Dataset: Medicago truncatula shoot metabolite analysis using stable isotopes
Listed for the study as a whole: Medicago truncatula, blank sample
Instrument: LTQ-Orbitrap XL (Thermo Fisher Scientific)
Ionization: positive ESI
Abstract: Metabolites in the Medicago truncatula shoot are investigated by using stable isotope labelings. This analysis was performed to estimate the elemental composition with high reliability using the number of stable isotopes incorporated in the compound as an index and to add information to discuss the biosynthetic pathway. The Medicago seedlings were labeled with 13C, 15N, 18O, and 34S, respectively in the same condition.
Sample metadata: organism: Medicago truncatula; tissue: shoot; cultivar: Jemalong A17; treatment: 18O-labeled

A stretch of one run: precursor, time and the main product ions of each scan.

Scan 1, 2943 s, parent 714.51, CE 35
{573.51, 999}  {574.49, 538}  {617.54, 13}  {697.43, 14}

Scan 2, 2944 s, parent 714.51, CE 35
{573.46, 999}  {599.50, 11}  {696.85, 11}

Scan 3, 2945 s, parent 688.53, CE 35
{349.43, 23}  {381.39, 15}  {405.18, 55}  {473.57, 22}  {481.65, 22}  {497.62, 25}  {506.75, 16}  {508.38, 156}  {526.11, 31}  {547.50, 41}  {557.19, 16}  {573.57, 20}  {589.76, 20}  {590.63, 17}  {617.74, 15}  {627.55, 15}  {629.31, 30}  {641.77, 17}  {653.68, 15}  {669.72, 204}  {670.44, 999}  {671.56, 32}

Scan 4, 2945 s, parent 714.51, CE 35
{573.55, 999}  {574.52, 175}  {697.27, 16}

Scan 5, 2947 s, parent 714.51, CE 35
{573.44, 999}  {697.46, 18}

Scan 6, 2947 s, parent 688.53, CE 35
{349.61, 20}  {391.24, 17}  {405.53, 18}  {442.27, 17}  {490.53, 19}  {498.79, 24}  {508.33, 115}  {515.84, 16}  {525.84, 34}  {547.43, 31}  {568.35, 21}  {590.55, 24}  {613.18, 18}  {627.19, 20}  {629.50, 62}  {644.09, 24}  {651.39, 28}  {653.33, 32}  {655.54, 17}  {656.30, 28}  {669.59, 158}  {670.45, 999}

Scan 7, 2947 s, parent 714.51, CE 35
{573.55, 999}  {574.51, 925}  {617.42, 14}  {697.55, 16}

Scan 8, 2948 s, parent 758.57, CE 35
{339.33, 247}  {359.50, 281}  {416.54, 242}  {476.00, 270}  {478.70, 497}  {496.22, 448}  {502.41, 999}  {508.56, 326}  {533.45, 237}  {570.49, 255}  {576.93, 295}  {615.42, 653}  {616.80, 489}  {697.66, 348}  {699.80, 256}  {704.25, 238}  {727.33, 239}  {736.87, 441}  {738.34, 477}  {739.27, 366}  {739.94, 326}  {741.01, 314}

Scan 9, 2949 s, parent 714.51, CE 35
{573.48, 999}  {697.51, 14}

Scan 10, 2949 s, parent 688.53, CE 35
{267.22, 34}  {275.75, 27}  {311.44, 23}  {335.48, 26}  {459.74, 31}  {508.46, 172}  {526.49, 81}  {557.91, 39}  {587.55, 26}  {589.54, 42}  {590.68, 29}  {627.53, 27}  {629.61, 36}  {630.65, 33}  {635.56, 23}  {641.53, 47}  {643.46, 29}  {652.65, 48}  {655.54, 22}  {669.72, 352}  {670.43, 999}  {671.54, 58}

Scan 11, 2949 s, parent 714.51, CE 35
{573.53, 999}  {574.57, 141}  {697.47, 12}

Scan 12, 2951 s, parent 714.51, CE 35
{573.47, 999}  {697.37, 23}

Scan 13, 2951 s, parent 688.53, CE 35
{349.35, 66}  {352.65, 31}  {431.41, 36}  {432.62, 27}  {508.56, 152}  {547.10, 29}  {547.75, 35}  {573.60, 45}  {589.49, 32}  {590.37, 46}  {599.42, 26}  {628.10, 40}  {629.22, 68}  {629.94, 28}  {634.91, 37}  {641.42, 33}  {642.89, 46}  {653.14, 44}  {656.19, 46}  {669.73, 234}  {670.44, 999}  {671.38, 32}

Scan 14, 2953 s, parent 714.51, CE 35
{573.51, 999}  {599.51, 12}  {696.49, 11}  {697.31, 21}

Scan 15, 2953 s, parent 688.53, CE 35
{350.32, 15}  {426.49, 18}  {430.91, 18}  {457.24, 17}  {508.46, 57}  {524.40, 15}  {525.83, 31}  {545.57, 25}  {547.50, 29}  {559.62, 16}  {573.67, 48}  {590.46, 62}  {599.79, 16}  {613.39, 26}  {628.50, 22}  {629.37, 81}  {641.58, 25}  {643.55, 45}  {652.22, 23}  {656.50, 35}  {670.29, 999}  {671.20, 95}

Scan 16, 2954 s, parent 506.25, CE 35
{223.22, 13}  {262.32, 16}  {344.55, 10}  {417.55, 18}  {432.49, 16}  {441.18, 11}  {446.43, 14}  {447.43, 48}  {460.17, 25}  {469.41, 11}  {470.85, 20}  {476.58, 17}  {487.65, 195}  {488.42, 647}  {489.27, 999}

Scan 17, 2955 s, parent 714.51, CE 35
{573.51, 999}  {599.61, 11}  {601.59, 11}  {697.30, 24}

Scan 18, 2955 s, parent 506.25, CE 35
{209.36, 11}  {262.34, 39}  {343.22, 13}  {369.15, 10}  {383.28, 14}  {432.32, 13}  {445.40, 16}  {447.46, 18}  {460.19, 24}  {461.48, 11}  {470.55, 13}  {471.16, 12}  {487.41, 91}  {488.37, 610}  {489.27, 999}

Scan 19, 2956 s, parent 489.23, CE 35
{157.11, 75}  {173.18, 56}  {185.12, 103}  {203.16, 89}  {207.24, 185}  {209.24, 206}  {215.20, 51}  {229.03, 375}  {231.21, 47}  {233.13, 97}  {247.13, 250}  {263.21, 117}  {265.11, 196}  {293.12, 655}  {369.22, 537}  {376.28, 132}  {377.23, 58}  {383.22, 999}  {431.38, 130}  {432.24, 553}  {433.25, 247}  {471.21, 106}

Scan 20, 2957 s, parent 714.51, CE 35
{573.47, 999}  {599.47, 11}  {696.76, 10}  {697.47, 16}

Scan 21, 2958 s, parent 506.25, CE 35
{262.32, 32}  {283.38, 11}  {370.21, 10}  {388.80, 14}  {391.23, 13}  {417.50, 22}  {431.37, 13}  {432.33, 19}  {443.16, 16}  {444.65, 15}  {445.47, 22}  {446.48, 17}  {447.38, 42}  {448.46, 13}  {458.72, 25}  {459.51, 19}  {461.63, 12}  {471.26, 11}  {488.14, 999}  {489.29, 696}

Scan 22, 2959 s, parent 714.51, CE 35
{573.49, 999}  {599.60, 14}  {697.52, 21}

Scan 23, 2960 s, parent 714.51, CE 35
{519.35, 10}  {573.53, 999}  {574.50, 333}  {697.55, 17}

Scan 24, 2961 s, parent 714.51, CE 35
{516.44, 13}  {573.49, 999}  {601.62, 10}  {697.34, 20}

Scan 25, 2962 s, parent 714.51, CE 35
{573.51, 999}  {574.52, 256}  {617.48, 14}

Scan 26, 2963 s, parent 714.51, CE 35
{516.53, 14}  {573.49, 999}  {697.38, 22}

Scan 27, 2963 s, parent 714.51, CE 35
{573.48, 999}  {574.58, 239}  {617.59, 10}  {697.18, 19}

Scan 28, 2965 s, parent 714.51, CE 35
{573.52, 999}  {599.53, 11}  {601.57, 11}  {697.40, 27}

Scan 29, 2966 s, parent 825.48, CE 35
{315.40, 21}  {533.38, 999}  {534.43, 53}  {683.59, 15}

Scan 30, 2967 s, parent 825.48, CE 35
{315.35, 16}  {533.33, 999}  {534.35, 61}  {663.57, 18}  {683.61, 10}

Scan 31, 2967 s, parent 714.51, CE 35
{573.52, 999}  {599.64, 16}  {601.73, 12}  {696.67, 12}  {697.40, 24}

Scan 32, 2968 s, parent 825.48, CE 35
{315.39, 17}  {533.39, 999}  {534.37, 267}  {663.51, 11}

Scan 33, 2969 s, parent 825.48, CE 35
{315.29, 20}  {533.38, 999}  {534.34, 30}  {663.43, 11}

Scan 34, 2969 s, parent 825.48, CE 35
{315.34, 18}  {533.39, 999}  {534.39, 228}  {663.47, 12}

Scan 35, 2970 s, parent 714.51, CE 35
{573.53, 999}  {599.54, 13}  {601.50, 14}  {697.41, 25}

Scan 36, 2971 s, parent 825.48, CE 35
{315.31, 16}  {533.38, 999}  {534.34, 35}  {663.46, 12}  {683.65, 10}

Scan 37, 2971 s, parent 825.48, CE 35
{315.33, 16}  {533.41, 999}  {534.36, 270}  {535.43, 12}  {663.47, 13}

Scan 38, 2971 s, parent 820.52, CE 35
{422.55, 141}  {434.37, 137}  {520.45, 234}  {536.48, 165}  {563.70, 212}  {594.45, 138}  {602.65, 133}  {645.64, 177}  {655.84, 131}  {656.68, 148}  {671.38, 153}  {677.66, 565}  {678.70, 139}  {730.60, 152}  {734.42, 158}  {748.23, 186}  {760.31, 287}  {777.54, 219}  {788.03, 209}  {789.83, 136}  {801.76, 327}  {802.63, 999}

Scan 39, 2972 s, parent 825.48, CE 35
{315.22, 17}  {533.42, 999}  {534.49, 36}  {663.49, 13}

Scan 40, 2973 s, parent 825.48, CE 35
{315.38, 18}  {533.35, 999}  {534.36, 269}  {663.54, 12}

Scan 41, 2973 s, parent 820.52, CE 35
{389.40, 183}  {410.48, 239}  {496.93, 215}  {519.36, 157}  {534.50, 156}  {563.49, 308}  {594.51, 225}  {608.40, 164}  {630.66, 217}  {655.62, 360}  {656.42, 236}  {658.22, 159}  {678.71, 155}  {679.60, 212}  {704.57, 150}  {730.51, 195}  {775.49, 183}  {786.44, 171}  {790.77, 152}  {801.45, 424}  {802.62, 999}  {803.62, 161}

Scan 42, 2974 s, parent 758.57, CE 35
{281.32, 150}  {303.37, 144}  {437.58, 284}  {480.47, 196}  {481.28, 205}  {496.39, 241}  {502.49, 999}  {519.39, 172}  {599.60, 211}  {603.34, 255}  {615.47, 263}  {630.83, 406}  {659.69, 164}  {673.77, 165}  {685.67, 164}  {696.64, 213}  {697.49, 404}  {715.64, 189}  {721.26, 242}  {738.30, 359}  {739.06, 337}  {743.56, 427}

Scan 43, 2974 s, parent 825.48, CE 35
{315.34, 17}  {371.38, 10}  {533.37, 999}  {534.30, 51}  {663.50, 13}

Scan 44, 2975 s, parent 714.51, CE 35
{516.43, 11}  {573.53, 999}  {599.60, 15}  {697.41, 27}

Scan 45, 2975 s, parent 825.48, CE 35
{315.33, 19}  {533.41, 999}  {534.39, 253}  {663.52, 16}

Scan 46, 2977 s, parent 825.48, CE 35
{315.42, 16}  {371.39, 11}  {533.43, 999}  {534.49, 37}  {663.59, 12}  {683.59, 18}  {781.50, 17}

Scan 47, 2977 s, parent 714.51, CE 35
{516.63, 12}  {573.51, 999}  {599.58, 17}  {601.47, 18}  {696.61, 19}  {697.47, 19}

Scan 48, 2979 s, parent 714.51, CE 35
{516.54, 11}  {573.48, 999}  {599.43, 15}  {601.66, 16}  {695.68, 10}  {696.77, 24}  {697.51, 17}

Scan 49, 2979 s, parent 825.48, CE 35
{315.34, 19}  {533.40, 999}  {534.35, 44}  {663.57, 12}  {683.71, 56}  {701.81, 16}  {781.54, 33}

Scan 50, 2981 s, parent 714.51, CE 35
{573.52, 999}  {599.57, 16}  {601.69, 13}  {696.60, 18}  {697.42, 23}

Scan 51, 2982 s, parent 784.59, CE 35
{319.21, 29}  {351.17, 23}  {387.35, 187}  {406.51, 19}  {502.36, 63}  {504.41, 31}  {575.42, 25}  {600.52, 22}  {611.34, 52}  {641.82, 46}  {642.96, 146}  {643.65, 999}  {686.81, 53}  {704.96, 22}  {721.34, 20}  {723.29, 28}  {724.40, 143}  {725.53, 60}  {741.42, 39}  {748.51, 19}  {752.31, 125}  {766.65, 67}

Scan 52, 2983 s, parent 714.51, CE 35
{573.50, 999}  {599.57, 14}  {601.60, 14}  {696.53, 24}  {697.41, 23}

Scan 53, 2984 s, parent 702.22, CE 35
{223.22, 101}  {251.10, 99}  {281.17, 178}  {341.08, 203}  {355.14, 202}  {367.41, 108}  {371.13, 473}  {389.65, 104}  {391.33, 116}  {423.36, 139}  {429.13, 837}  {445.03, 827}  {561.47, 164}  {589.46, 999}  {601.43, 105}  {603.57, 280}  {641.41, 173}  {655.72, 122}  {665.81, 165}  {666.68, 699}  {683.65, 617}  {684.62, 174}

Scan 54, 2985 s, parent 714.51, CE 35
{573.52, 999}  {599.37, 14}  {601.61, 15}  {695.63, 12}  {696.72, 23}  {697.49, 24}

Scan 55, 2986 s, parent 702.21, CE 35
{267.04, 112}  {281.19, 119}  {341.09, 121}  {355.10, 252}  {367.49, 149}  {371.02, 370}  {389.29, 79}  {428.98, 799}  {445.00, 538}  {518.97, 82}  {561.51, 143}  {588.88, 144}  {589.53, 999}  {603.42, 151}  {627.71, 103}  {641.49, 108}  {643.71, 133}  {657.23, 78}  {666.19, 352}  {666.90, 480}  {683.53, 251}  {684.46, 373}

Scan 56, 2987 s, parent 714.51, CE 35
{573.48, 999}  {599.50, 23}  {601.57, 18}  {695.68, 14}  {696.63, 19}  {697.45, 32}

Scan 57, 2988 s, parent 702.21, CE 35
{207.13, 106}  {223.12, 76}  {267.10, 104}  {281.24, 180}  {297.07, 114}  {355.18, 211}  {367.31, 128}  {370.39, 64}  {371.16, 444}  {389.39, 85}  {423.26, 79}  {429.12, 673}  {444.98, 649}  {589.45, 999}  {601.36, 72}  {603.52, 145}  {641.47, 92}  {643.65, 83}  {666.61, 526}  {683.00, 77}  {683.86, 518}  {684.85, 119}

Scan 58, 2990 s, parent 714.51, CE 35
{573.50, 999}  {599.46, 20}  {601.50, 19}  {696.40, 16}  {697.33, 37}

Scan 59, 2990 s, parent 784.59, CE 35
{319.30, 29}  {386.54, 22}  {387.42, 148}  {502.67, 26}  {504.64, 33}  {520.48, 32}  {522.63, 25}  {546.44, 29}  {611.40, 41}  {618.48, 23}  {641.49, 25}  {642.57, 68}  {643.53, 999}  {663.33, 29}  {672.66, 23}  {686.75, 54}  {724.35, 112}  {725.35, 46}  {741.47, 51}  {752.38, 70}  {766.47, 59}  {767.86, 22}

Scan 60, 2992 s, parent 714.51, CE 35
{573.49, 999}  {599.63, 25}  {601.58, 20}  {695.52, 14}  {696.49, 15}  {697.34, 39}

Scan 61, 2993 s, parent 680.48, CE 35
{345.55, 111}  {353.36, 123}  {395.49, 98}  {402.38, 96}  {436.28, 91}  {466.45, 84}  {523.29, 107}  {538.98, 144}  {539.62, 135}  {581.45, 120}  {592.54, 148}  {620.59, 112}  {621.41, 95}  {633.56, 125}  {634.51, 165}  {642.72, 78}  {644.80, 119}  {645.55, 79}  {660.64, 206}  {661.73, 570}  {662.55, 840}  {663.40, 999}

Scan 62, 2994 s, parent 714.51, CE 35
{573.48, 999}  {599.60, 17}  {601.56, 18}  {695.42, 12}  {696.49, 21}  {697.31, 47}

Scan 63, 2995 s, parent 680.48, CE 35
{256.52, 95}  {323.39, 98}  {331.29, 109}  {344.46, 85}  {346.44, 85}  {377.20, 87}  {389.57, 90}  {492.93, 182}  {532.35, 111}  {605.49, 117}  {617.53, 200}  {618.43, 170}  {620.50, 146}  {622.64, 88}  {634.13, 94}  {634.79, 128}  {635.60, 83}  {644.49, 94}  {646.13, 97}  {661.65, 665}  {662.64, 999}  {663.41, 759}
